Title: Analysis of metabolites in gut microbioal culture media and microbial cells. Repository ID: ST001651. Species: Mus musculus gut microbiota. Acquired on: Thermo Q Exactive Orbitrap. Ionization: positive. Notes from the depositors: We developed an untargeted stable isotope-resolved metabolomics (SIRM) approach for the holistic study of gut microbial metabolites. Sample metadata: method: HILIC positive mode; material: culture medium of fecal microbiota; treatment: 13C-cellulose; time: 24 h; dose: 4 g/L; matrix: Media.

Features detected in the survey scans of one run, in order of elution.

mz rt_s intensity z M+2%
407.278 224 6.3e5 - -
285.032 224 5.8e5 - -
365.079 225 2.5e6 1 -
328.320 225 2.1e6 1 -
117.128 225 1.4e6 - -
302.000 225 8.5e5 - -
174.149 225 6.7e5 - -
160.076 225 6.6e5 - -
393.362 225 6.3e5 - -
364.328 225 6.1e5 - -
396.381 225 5.6e5 - -
540.338 225 4.8e5 - -
313.287 227 5.2e6 - -
365.331 227 3.9e6 - -
480.402 227 3.5e6 - -
297.292 227 3.2e6 - -
315.302 227 3.1e6 - -
225.188 227 3.1e6 - -
350.320 227 2.8e6 - -
207.178 227 2.5e6 - -
361.030 227 2.3e6 - -
333.313 227 2.3e6 - -
295.276 227 2.0e6 - -
312.283 227 1.9e6 - -
394.365 227 1.9e6 - -
182.147 227 1.7e6 - -
482.418 227 1.6e6 - -
230.048 227 1.3e6 - -
314.298 227 1.3e6 - -
296.288 227 1.1e6 - -
354.201 227 1.1e6 - -
479.399 227 1.0e6 - -
164.137 227 1.0e6 - -
348.274 227 9.2e5 - -
261.098 227 9.1e5 - -
332.309 227 8.9e5 - -
392.349 227 8.1e5 - -
330.294 227 7.9e5 - -
478.385 227 7.8e5 - -
356.217 227 7.7e5 - -
246.242 227 7.7e5 - -
272.260 227 7.4e5 - -
160.169 227 7.0e5 - -
233.041 227 6.9e5 - -
259.111 227 6.8e5 - -
254.250 227 5.9e5 - -
224.185 227 5.8e5 - -
206.175 227 5.6e5 - -
236.051 227 5.3e5 - -
481.415 227 5.2e5 - -
333.263 227 4.9e5 - -
349.307 228 5.2e6 - -
170.075 228 4.2e6 - -
310.118 228 3.7e6 - -
231.112 228 3.1e6 - -
364.318 228 2.9e6 - -
176.074 228 2.8e6 - -
331.297 228 2.5e6 - -
311.271 228 2.2e6 - -
348.304 228 2.0e6 - -
293.260 228 1.2e6 - -
226.180 228 1.1e6 - -
247.111 228 1.0e6 - -
363.315 228 9.7e5 - -
244.190 228 9.1e5 - -
524.343 228 8.8e5 - -
524.394 230 4.7e6 1 -
169.076 230 4.6e6 - -
282.279 230 4.3e6 - -
423.418 230 3.6e6 - -
222.058 230 3.6e6 - -
90.055 230 3.2e6 - -
510.327 230 1.6e6 - -
151.096 230 1.4e6 - -
347.292 230 1.1e6 - -
491.285 230 1.0e6 - -
332.217 230 9.6e5 - -
301.259 230 8.6e5 - -
305.185 231 5.3e6 1 -
202.144 231 5.3e6 - -
102.092 231 5.2e6 - -
155.118 231 5.2e6 - -
294.309 231 5.2e6 - -
218.211 231 5.0e6 - -
441.420 231 4.9e6 - -
173.128 231 4.8e6 - -
267.144 231 4.5e6 - -
385.244 231 4.4e6 - -
282.181 231 4.4e6 - -
217.154 231 4.4e6 - -
247.118 231 4.0e6 - -
288.191 231 4.0e6 - -
124.087 231 3.8e6 - -
141.102 231 3.7e6 - -
318.359 231 3.7e6 - -
154.086 231 3.7e6 - -
439.290 231 3.6e6 - -
274.273 231 3.5e6 - -
233.103 231 3.5e6 - -
330.336 231 3.4e6 - -
134.071 231 3.4e6 - -
123.092 231 3.3e6 - -
278.287 231 3.2e6 - -
83.061 231 3.1e6 - -
411.259 231 3.0e6 - -
140.070 231 2.9e6 - -
438.401 231 2.9e6 - -
442.265 231 2.9e6 - -
306.318 231 2.9e6 - -
287.150 231 2.8e6 - -
102.059 231 2.7e6 - -
346.187 231 2.5e6 - -
102.055 231 2.5e6 - -
308.325 231 2.5e6 - -
272.185 231 2.3e6 - -
153.102 231 2.0e6 - -
131.118 231 1.9e6 - -
168.059 231 1.9e6 - -
224.139 231 1.9e6 - -
139.086 231 1.9e6 - -
444.439 231 1.8e6 - -
96.045 231 1.8e6 - -
139.123 231 1.8e6 - -
265.154 231 1.8e6 - -
70.065 231 1.7e6 - -
210.123 231 1.7e6 - -
491.231 231 1.7e6 - -
215.085 231 1.7e6 - -
330.202 231 1.6e6 - -
124.076 231 1.6e6 - -
134.081 231 1.6e6 - -
198.112 231 1.5e6 - -
304.132 231 1.4e6 - -
194.117 231 1.4e6 - -
271.165 231 1.3e6 - -
458.418 231 1.3e6 - -
166.097 231 1.2e6 - -
325.186 231 1.2e6 - -
151.087 231 1.1e6 - -
165.102 231 1.1e6 - -
322.176 231 1.0e6 - -
461.241 231 9.8e5 - -
146.060 232 5.7e6 - -
183.113 232 5.5e6 - -
174.112 232 5.4e6 - -
448.285 232 5.4e6 - -
181.097 232 5.2e6 - -
127.087 232 4.4e6 - -
303.170 232 4.1e6 - -
243.087 232 3.7e6 - -
203.139 232 3.5e6 - -
128.107 232 3.3e6 - -
246.090 232 3.3e6 - -
108.045 232 3.0e6 - -
195.113 232 2.8e6 - -
273.159 232 2.7e6 - -
254.150 232 2.6e6 - -
327.266 232 2.6e6 - -
133.072 232 2.5e6 - -
354.144 232 2.4e6 - -
115.087 232 2.4e6 - -
120.056 232 2.2e6 - -
243.134 232 2.1e6 - -
208.097 232 2.0e6 - -
231.025 232 2.0e6 - -
152.071 232 1.8e6 - -
312.191 232 1.8e6 - -
635.338 232 1.7e6 - -
300.191 232 1.5e6 - -
394.208 232 1.4e6 - -
329.281 232 1.4e6 - -
136.076 232 1.4e6 - -
111.056 232 1.4e6 - -
129.066 232 1.4e6 - -
149.071 232 1.3e6 - -
380.313 232 1.2e6 - -
249.134 232 1.2e6 - -
318.202 232 1.2e6 - -
156.102 232 1.1e6 - -
319.165 232 1.1e6 - -
326.262 232 1.0e6 - -
268.165 232 9.9e5 - -
176.119 232 9.5e5 - -
343.261 232 9.0e5 - -
223.173 232 8.5e5 - -
312.155 232 8.2e5 - -
248.982 232 7.3e5 - -
196.144 232 7.0e5 - -
182.092 232 6.5e5 - -
284.160 232 6.3e5 - -
143.081 234 3.9e6 - -
639.279 234 2.7e6 - -
440.249 234 2.5e6 1 -
128.053 234 2.0e6 - -
231.959 234 1.9e6 - -
290.144 234 1.9e6 - -
314.171 234 1.8e6 - -
151.061 234 1.6e6 - -
210.112 234 1.2e6 - -
130.065 234 1.1e6 - -
